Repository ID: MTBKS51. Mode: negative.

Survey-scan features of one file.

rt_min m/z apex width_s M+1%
17.51 1195.855 4.1e1 5 -
17.51 1019.783 3.4e1 4 -
17.51 599.400 2.5e1 4 -
17.51 325.189 2.3e1 3 -
17.52 1226.899 3.8e1 7 -
17.52 571.395 2.5e1 7 -
17.52 1169.882 2.5e1 5 -
17.52 438.355 2.0e1 5 -
17.52 1152.853 1.5e1 5 -
17.53 1281.941 4.7e1 13 -
17.53 888.669 4.7e1 3 -
17.53 1180.846 4.5e1 11 -
17.53 1137.832 4.3e1 5 -
17.53 759.626 3.7e1 4 -
17.53 998.809 3.1e1 6 -
17.53 1352.997 2.6e1 9 -
17.53 930.691 2.6e1 5 -
17.54 1049.783 5.6e1 16 -
17.54 931.689 3.2e1 8 -
17.55 1163.893 3.9e1 5 -
17.55 1013.782 3.6e1 4 -
17.55 136.897 3.4e1 11 -
17.55 1177.821 3.0e1 5 -
17.55 715.503 2.8e1 3 -
17.55 937.705 2.3e1 5 -
17.55 763.566 2.2e1 7 -
17.55 169.879 1.8e1 4 -
17.56 452.340 5.7e1 4 -
17.56 1338.993 3.6e1 7 -
17.56 712.521 3.3e1 4 -
17.56 1352.002 3.1e1 3 -
17.56 926.230 2.4e1 6 -
17.56 889.675 4.4e1 6 -
17.56 1011.783 3.7e1 12 -
17.56 1128.857 3.3e1 2 -
17.56 760.613 2.1e1 6 -
17.57 1210.884 4.6e1 7 -
17.57 714.512 3.4e1 6 -
17.57 1198.939 3.1e1 5 -
17.57 574.435 2.9e1 5 -
